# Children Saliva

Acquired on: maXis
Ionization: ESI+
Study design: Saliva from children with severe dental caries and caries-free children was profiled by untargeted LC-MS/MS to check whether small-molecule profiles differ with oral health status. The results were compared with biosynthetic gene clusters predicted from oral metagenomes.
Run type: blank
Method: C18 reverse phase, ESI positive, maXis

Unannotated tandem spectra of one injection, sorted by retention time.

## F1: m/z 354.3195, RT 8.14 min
m/z (Th):
99.0625, 101.0403, 111.0632, 113.0771, 113.1214, 117.0719, 118.0318, 121.0699, 147.0811, 149.0970, 162.9084, 167.1703, 169.1987, 311.2751, 313.2501, 313.2926, 331.3025, 332.3070, 334.3033, 354.3188
Abundance:
19, 9, 5, 8, 3, 6, 4, 7, 4, 5, 4, 6, 4, 4, 5, 20, 67, 18, 5, 100

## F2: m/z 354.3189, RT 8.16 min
m/z (Th):
95.0151, 107.0610, 111.0597, 113.0800, 116.0769, 117.0702, 119.0740, 121.0697, 125.1292, 129.0742, 131.0859, 132.0896, 147.0646, 149.0985, 159.1350, 171.0750, 196.1150, 265.1424, 266.2327, 295.2867, 311.2229, 313.2830, 314.2966, 331.2459, 331.3006, 332.3066, 332.3456, 334.2960, 349.3164, 354.3168
Abundance:
6, 7, 4, 2, 3, 3, 3, 4, 4, 4, 3, 5, 3, 3, 4, 4, 6, 2, 4, 3, 4, 12, 3, 6, 69, 10, 5, 2, 8, 100

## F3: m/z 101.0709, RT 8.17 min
m/z (Th):
89.0022, 101.0728
Abundance:
13, 100

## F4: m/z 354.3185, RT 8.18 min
m/z (Th):
99.0610, 101.9470, 111.1183, 113.0762, 127.0613, 130.0795, 131.0921, 135.0889, 147.0858, 167.1838, 227.2132, 249.1239, 295.2842, 303.3053, 313.2910, 314.2992, 314.3145, 315.2980, 331.3008, 331.9748, 332.3069, 334.3149, 337.2781, 338.1766, 338.2550, 349.3148, 350.3113, 351.3280, 354.3223
Abundance:
14, 4, 6, 19, 5, 5, 17, 4, 9, 5, 4, 5, 7, 6, 20, 6, 5, 4, 100, 3, 39, 5, 6, 4, 7, 5, 5, 4, 80

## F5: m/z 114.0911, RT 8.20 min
m/z (Th):
113.0830, 114.0917, 114.3443
Abundance:
12, 100, 5

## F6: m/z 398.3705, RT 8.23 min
m/z (Th):
80.9454, 128.1094, 137.1311, 184.0733, 184.1739, 194.0918, 203.0565, 250.2223, 254.2498, 258.8157, 264.2638, 269.1754, 321.3151, 328.8160, 329.9485, 338.3407, 339.3482, 340.3452, 368.3820, 377.1553, 396.4153, 396.4550
Abundance:
3, 10, 3, 6, 11, 9, 7, 6, 10, 6, 8, 11, 5, 13, 7, 100, 18, 11, 6, 7, 24, 14

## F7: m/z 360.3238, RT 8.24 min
m/z (Th):
184.8905, 207.0975, 233.2317, 314.7518, 340.9773, 342.2504, 360.3184
Abundance:
20, 18, 18, 11, 5, 13, 100

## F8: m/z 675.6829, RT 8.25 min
m/z (Th):
109.1023, 164.0769, 177.1633, 282.2735, 283.2549, 285.8121, 294.8975, 300.9601, 301.2630, 338.3398, 339.3462, 339.8958, 340.3630, 345.1103, 366.2276, 396.8846, 445.8052, 470.7433, 470.7960, 550.2582, 567.3142, 587.6530, 632.9390, 673.5453
Abundance:
14, 11, 16, 11, 12, 6, 11, 18, 13, 100, 22, 3, 12, 17, 12, 5, 13, 4, 9, 4, 12, 17, 9, 16

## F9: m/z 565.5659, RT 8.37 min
m/z (Th):
246.1326, 281.2920, 282.2493, 282.2818, 283.2863, 299.3065, 309.3181, 309.3508, 310.3080, 311.3140, 320.0146, 323.1434, 327.3375, 328.3438, 361.1757, 371.1768, 379.2074, 502.3810, 538.1964, 563.5945, 565.5609
Abundance:
14, 31, 7, 32, 16, 29, 15, 21, 100, 45, 6, 7, 26, 5, 9, 16, 15, 11, 12, 5, 89

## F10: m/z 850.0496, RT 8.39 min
m/z (Th):
103.0767, 184.0731, 240.8239, 281.0526, 281.2391, 294.8409, 295.1098, 299.9633, 325.9962, 365.1914, 371.1080, 387.0513, 446.1302, 543.9465, 561.3483, 595.3834, 617.8821, 639.0218, 668.6371, 676.0029, 677.3260, 722.1996, 787.5641, 807.7568, 808.0087, 808.0902, 809.0218, 830.3337, 831.6025, 845.7002, 846.6745, 846.7897, 847.7006
Abundance:
32, 24, 22, 23, 20, 13, 18, 14, 17, 16, 17, 22, 18, 14, 7, 15, 5, 14, 14, 16, 6, 17, 14, 13, 100, 12, 24, 19, 11, 16, 34, 12, 14

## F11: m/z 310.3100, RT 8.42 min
m/z (Th):
82.9465, 203.8990, 268.2982, 274.9513, 291.2338, 308.2957
Abundance:
76, 100, 66, 46, 55, 64

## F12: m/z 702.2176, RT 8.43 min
m/z (Th):
207.0361, 223.0638, 267.0044, 268.0016, 268.9930, 281.0524, 282.0509, 284.0460, 285.0062, 287.0098, 291.0193, 297.0813, 299.0583, 312.1777, 325.9924, 340.1104, 355.0684, 356.0692, 358.0489, 359.0199, 360.0270, 371.1013, 372.1022, 416.0331, 429.0837, 430.1006, 431.0868, 445.1224, 446.1169, 447.1136, 519.1392, 633.2852, 652.1379, 669.1973, 687.5064, 702.2087
Abundance:
12, 65, 21, 13, 17, 82, 15, 13, 25, 14, 11, 47, 20, 11, 11, 18, 64, 14, 11, 13, 11, 100, 62, 15, 58, 30, 23, 62, 15, 14, 13, 13, 12, 14, 11, 12

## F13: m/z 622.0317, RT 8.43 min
m/z (Th):
210.9196, 245.9359, 247.9759, 250.9672, 269.9349, 289.9374, 302.9214, 307.9509, 311.9429, 333.9384, 334.0060, 335.0872, 349.9738, 351.9596, 352.9516, 381.2999, 393.9770, 423.2473, 455.9914, 458.9864, 476.0023, 476.0233, 477.9868, 485.3402, 497.3831, 522.2337, 540.0004, 616.9463, 618.4208, 622.0296
Abundance:
6, 9, 6, 4, 11, 5, 5, 5, 7, 4, 3, 7, 6, 7, 2, 8, 6, 6, 4, 4, 3, 4, 8, 5, 1, 4, 12, 5, 5, 100

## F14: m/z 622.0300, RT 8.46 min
m/z (Th):
101.0688, 224.9175, 228.1183, 231.9136, 250.9375, 256.9198, 267.9431, 269.9527, 282.2769, 284.8157, 292.9189, 308.8353, 329.9577, 332.0169, 334.9250, 352.9518, 391.9613, 393.9779, 394.9663, 416.9496, 455.9862, 463.0002, 475.9932, 478.0049, 539.9766, 540.0057, 558.0360, 589.4996, 618.5214, 619.4394, 620.3970, 622.0254
Abundance:
3, 3, 4, 7, 5, 3, 6, 4, 3, 3, 4, 5, 4, 4, 4, 4, 4, 7, 3, 6, 12, 2, 12, 5, 1, 3, 4, 3, 1, 4, 5, 100

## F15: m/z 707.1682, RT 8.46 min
m/z (Th):
267.9902, 282.2923, 298.0882, 299.0574, 310.0228, 313.1652, 317.0838, 355.0808, 356.0809, 360.0281, 371.1127, 375.1042, 432.0830, 433.4594, 434.4638, 445.1142, 446.1281, 460.7499, 505.5048, 536.1222, 564.5455, 621.4735, 622.4702, 663.4742, 664.4487, 690.4329, 691.6031, 705.2053, 705.5491, 707.1700
Abundance:
9, 9, 7, 8, 4, 12, 8, 17, 24, 9, 16, 6, 15, 4, 2, 6, 13, 9, 3, 6, 12, 6, 2, 8, 8, 5, 8, 7, 4, 100

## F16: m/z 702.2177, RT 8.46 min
m/z (Th):
207.0324, 209.0170, 223.0617, 225.0369, 254.2549, 266.9969, 268.9147, 268.9950, 271.9919, 281.0537, 285.0304, 297.0872, 298.0896, 299.0596, 322.0727, 341.0157, 355.0682, 356.0672, 357.0641, 371.1069, 374.1020, 429.0856, 430.1094, 431.0833, 445.1274, 446.1203, 447.1341, 472.3730, 489.0565, 605.5046, 624.3277, 626.3770, 642.5718, 647.3995, 652.1555, 700.5836
Abundance:
26, 31, 100, 21, 22, 25, 29, 50, 23, 62, 32, 25, 28, 37, 28, 30, 100, 47, 38, 88, 16, 31, 31, 21, 70, 95, 29, 19, 31, 17, 31, 19, 27, 21, 26, 36

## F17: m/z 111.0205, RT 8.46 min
m/z (Th):
110.0700, 111.0474, 111.0652, 111.0908
Abundance:
85, 17, 18, 100

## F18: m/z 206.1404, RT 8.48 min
m/z (Th):
164.1147, 164.9470, 170.1178, 178.1194, 188.1147
Abundance:
48, 55, 95, 56, 100

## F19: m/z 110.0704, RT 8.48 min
m/z (Th):
89.5055, 99.5147, 100.0152, 108.5160, 110.0723
Abundance:
16, 74, 27, 58, 100

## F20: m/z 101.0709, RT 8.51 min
m/z (Th):
100.5062, 101.0066, 101.0717, 101.1440
Abundance:
18, 10, 100, 5

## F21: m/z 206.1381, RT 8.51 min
m/z (Th):
76.0781, 112.0772, 164.0843, 166.1027, 170.1176, 172.0334, 188.1320, 206.1407
Abundance:
23, 17, 16, 22, 5, 13, 20, 100

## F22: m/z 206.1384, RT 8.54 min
m/z (Th):
102.0574, 131.0626, 163.9054, 181.9378, 189.1115, 195.9519, 206.1415
Abundance:
23, 10, 15, 3, 14, 14, 100

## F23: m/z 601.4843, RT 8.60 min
m/z (Th):
110.0611, 164.9895, 178.9999, 180.0017, 181.9876, 185.1198, 194.9879, 196.9714, 200.0053, 210.9861, 213.0051, 214.0105, 229.0072, 250.0724, 255.0539, 268.1005, 272.0578, 273.2590, 281.1053, 282.1003, 297.0293, 427.3127, 437.2866, 462.4367, 507.4105, 574.0807, 599.2225, 599.4988, 599.6381, 601.4867
Abundance:
12, 18, 10, 12, 9, 14, 7, 23, 13, 9, 11, 9, 19, 5, 10, 9, 15, 9, 12, 8, 12, 11, 18, 5, 9, 9, 7, 7, 8, 100

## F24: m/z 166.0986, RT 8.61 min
m/z (Th):
83.0215, 109.0654, 124.0919, 125.0827, 126.0708, 149.0698, 166.0969
Abundance:
12, 16, 24, 12, 10, 12, 100

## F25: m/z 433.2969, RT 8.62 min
m/z (Th):
116.1469, 124.0816, 164.9872, 165.9892, 178.9996, 180.9789, 194.9984, 198.9900, 210.9946, 213.0060, 214.9865, 219.0147, 223.1991, 224.0181, 230.0000, 234.0101, 236.0231, 254.9861, 267.0887, 283.0753, 283.1037, 284.0924, 291.1038, 297.0977, 298.3017, 351.1804, 391.2590, 408.3013, 415.3521, 417.3773, 433.2972
Abundance:
3, 14, 25, 8, 55, 4, 26, 12, 10, 15, 8, 4, 13, 14, 10, 7, 8, 7, 21, 13, 16, 8, 8, 10, 4, 11, 8, 10, 12, 6, 100

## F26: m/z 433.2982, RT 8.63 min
m/z (Th):
85.0983, 97.1019, 111.1193, 164.9883, 178.9987, 179.9983, 180.9822, 194.9951, 195.1318, 197.0145, 198.9893, 210.9976, 213.0199, 214.0098, 214.9822, 228.9977, 231.0139, 249.0800, 263.0893, 266.0778, 267.0835, 267.7395, 268.0891, 281.1119, 283.0852, 324.1226, 331.3444, 349.1881, 394.2135, 415.1423, 415.2142, 430.6810, 431.3518, 433.2971
Abundance:
8, 6, 6, 18, 36, 7, 24, 18, 6, 22, 6, 2, 17, 3, 3, 10, 10, 18, 16, 8, 8, 3, 10, 10, 2, 9, 9, 7, 7, 6, 6, 5, 14, 100

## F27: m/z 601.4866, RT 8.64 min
m/z (Th):
157.0988, 166.9878, 179.0018, 180.9823, 195.9920, 196.9699, 196.9958, 198.9734, 213.2085, 214.9790, 219.1264, 229.0014, 231.0085, 243.1617, 249.0758, 249.1010, 257.0261, 283.0891, 284.0571, 289.1841, 291.3051, 345.1726, 478.9602, 501.5722, 502.4903, 548.2532, 584.4672, 585.3155, 599.5340, 601.4954
Abundance:
15, 9, 21, 15, 14, 10, 14, 21, 4, 5, 2, 12, 14, 9, 12, 17, 12, 12, 9, 14, 17, 15, 11, 14, 7, 8, 14, 15, 22, 100

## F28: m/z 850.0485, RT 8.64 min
m/z (Th):
184.0711, 223.0662, 227.9245, 233.1774, 237.9291, 239.9650, 279.9544, 317.9357, 320.9156, 324.9754, 360.9470, 386.0394, 389.2514, 395.0775, 413.3092, 454.8977, 508.6905, 523.9539, 524.0153, 544.0268, 563.9665, 594.3250, 676.9807, 678.9805, 807.9993, 809.0041, 810.0075, 846.8205, 847.6951, 850.0566
Abundance:
18, 14, 12, 13, 19, 15, 12, 9, 4, 13, 10, 8, 4, 22, 14, 14, 11, 12, 11, 9, 11, 3, 8, 15, 100, 18, 8, 17, 12, 26

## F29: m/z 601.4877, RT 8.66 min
m/z (Th):
98.1047, 124.0882, 126.0689, 164.9781, 178.1102, 178.9991, 180.9787, 190.8970, 194.9951, 195.9968, 196.9921, 198.0046, 205.0517, 211.9861, 214.0023, 223.0821, 229.9994, 252.0224, 275.1100, 281.1164, 283.0917, 298.0970, 303.2724, 330.3210, 347.1112, 487.4203, 583.2633, 601.4861
Abundance:
7, 18, 4, 3, 7, 9, 22, 6, 5, 10, 5, 9, 7, 7, 8, 8, 6, 5, 9, 7, 6, 4, 7, 6, 8, 3, 6, 100

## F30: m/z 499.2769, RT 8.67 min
m/z (Th):
97.0980, 121.0191, 200.0674, 224.2027, 238.9634, 307.2424, 361.8986, 385.0197, 391.2784, 393.3068, 437.9458, 457.3787, 458.3801, 475.4016, 476.3565, 476.4280, 479.0892, 479.2804, 499.2721
Abundance:
11, 15, 12, 8, 11, 12, 7, 7, 4, 11, 8, 8, 8, 63, 10, 11, 7, 3, 100

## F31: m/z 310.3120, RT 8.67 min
m/z (Th):
174.0745, 193.1548, 224.1009, 250.2519, 268.2976, 291.1544, 310.3102
Abundance:
28, 22, 15, 7, 18, 5, 100

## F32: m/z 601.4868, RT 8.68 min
m/z (Th):
83.0839, 124.0865, 126.0779, 164.9872, 179.0018, 179.9957, 180.9831, 194.9955, 195.9908, 197.0224, 198.0207, 213.0005, 216.0169, 225.2265, 241.2200, 247.0161, 282.0707, 298.0935, 325.2176, 328.8875, 359.1661, 435.2883, 451.1720, 499.2784, 519.3627, 585.5680, 597.3965, 599.4122, 601.4875
Abundance:
14, 4, 13, 8, 46, 9, 10, 24, 15, 6, 11, 8, 11, 13, 12, 8, 11, 17, 10, 8, 11, 7, 4, 7, 10, 2, 7, 7, 100

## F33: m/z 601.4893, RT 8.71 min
m/z (Th):
98.9863, 155.1732, 165.1007, 167.1854, 179.0007, 179.8546, 180.0008, 180.9770, 181.9796, 182.9657, 183.9967, 194.9934, 195.9978, 196.9752, 197.0092, 213.0058, 214.9982, 228.9991, 230.9803, 232.0469, 236.0190, 238.0378, 248.9751, 249.0587, 249.0860, 250.0293, 251.9041, 263.1023, 281.1055, 282.1038, 283.0956, 299.1020, 304.1181, 475.8897, 547.5234, 601.4831
Abundance:
14, 11, 3, 9, 32, 2, 14, 11, 5, 10, 10, 12, 10, 8, 23, 13, 13, 44, 8, 12, 10, 9, 14, 10, 14, 3, 11, 16, 9, 8, 11, 8, 8, 5, 9, 100

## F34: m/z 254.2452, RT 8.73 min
m/z (Th):
95.0840, 146.0691, 175.1395, 189.0089, 195.1301, 195.2076, 202.1740, 211.1135, 212.2387, 239.1574, 254.2472
Abundance:
44, 28, 41, 12, 26, 30, 37, 45, 40, 13, 100

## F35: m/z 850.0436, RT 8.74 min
m/z (Th):
115.1073, 117.0969, 160.0213, 184.0726, 256.9698, 276.1224, 319.9309, 324.9886, 340.9111, 341.0166, 391.2615, 399.0516, 411.9421, 431.9331, 440.9794, 511.3047, 563.9620, 577.5683, 583.9608, 610.6015, 626.9757, 655.9717, 658.6815, 676.0041, 679.4667, 805.5276, 807.9992, 809.0018, 811.5464, 830.7624, 846.7552, 847.6411, 847.7676
Abundance:
14, 7, 10, 6, 10, 8, 13, 6, 9, 10, 12, 9, 8, 5, 4, 8, 5, 6, 7, 6, 8, 6, 7, 10, 9, 5, 100, 12, 4, 12, 3, 4, 6

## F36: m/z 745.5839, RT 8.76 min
m/z (Th):
194.9922, 224.9547, 224.9898, 227.9915, 239.0030, 240.0006, 240.9920, 242.0001, 242.9994, 243.9726, 252.9899, 253.9813, 254.9964, 256.9901, 280.0328, 309.0780, 323.1174, 325.0783, 327.0598, 327.1939, 339.0835, 372.0951, 373.3286, 411.1639, 412.2032, 418.3322, 448.2225, 460.9594, 493.2943, 510.2824, 579.3883, 604.5063, 664.4697, 677.4916, 687.4948, 745.5847
Abundance:
8, 11, 100, 8, 31, 11, 25, 10, 11, 12, 15, 8, 23, 22, 8, 35, 8, 25, 8, 9, 19, 15, 16, 14, 14, 8, 8, 9, 10, 21, 8, 9, 9, 8, 8, 36

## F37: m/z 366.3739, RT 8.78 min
m/z (Th):
97.0633, 128.1066, 137.1312, 138.0601, 149.1342, 167.1488, 177.1585, 178.9890, 181.1486, 187.1104, 209.1538, 213.1652, 226.1883, 240.2388, 280.0122, 283.1100, 324.3806, 349.3519, 350.2458, 353.1104, 353.4057, 364.1576, 366.3760
Abundance:
15, 12, 11, 7, 13, 11, 10, 11, 11, 8, 15, 10, 7, 13, 4, 9, 10, 16, 8, 5, 3, 11, 100

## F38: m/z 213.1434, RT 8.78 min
m/z (Th):
170.1880, 195.1346, 213.1448
Abundance:
5, 24, 100

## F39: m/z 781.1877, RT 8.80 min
m/z (Th):
103.0752, 141.0828, 222.0794, 223.0559, 224.0682, 225.0468, 229.0044, 266.9946, 281.0549, 283.0405, 285.0085, 287.0180, 299.0473, 300.0596, 301.0493, 355.0642, 357.0625, 359.0388, 360.0299, 371.1021, 372.1001, 373.1097, 374.0951, 427.9616, 429.1106, 430.0938, 431.0900, 445.1319, 446.1095, 448.1137, 451.1227, 505.1195, 602.4964, 694.0295, 744.2071, 781.1886
Abundance:
5, 5, 4, 4, 6, 6, 6, 4, 7, 6, 7, 5, 4, 5, 6, 17, 7, 4, 8, 6, 7, 13, 11, 4, 4, 6, 6, 6, 4, 5, 4, 14, 5, 5, 4, 100

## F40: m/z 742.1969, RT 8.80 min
m/z (Th):
167.0522, 207.0330, 221.0877, 224.9863, 239.0949, 240.0921, 266.9986, 281.0517, 282.0524, 295.1053, 299.0592, 299.1362, 300.0611, 324.9827, 325.9878, 326.9672, 341.0155, 342.0205, 345.9785, 355.0712, 356.0663, 357.0698, 359.0275, 360.0315, 369.1667, 415.0378, 416.0536, 429.0863, 430.0952, 431.0926, 436.3205, 503.1065, 504.1081, 505.1089, 506.1119, 738.7900
Abundance:
16, 19, 12, 9, 28, 13, 12, 60, 18, 12, 100, 11, 34, 18, 12, 33, 16, 15, 9, 34, 12, 12, 44, 17, 10, 23, 9, 46, 20, 28, 13, 66, 65, 27, 9, 10
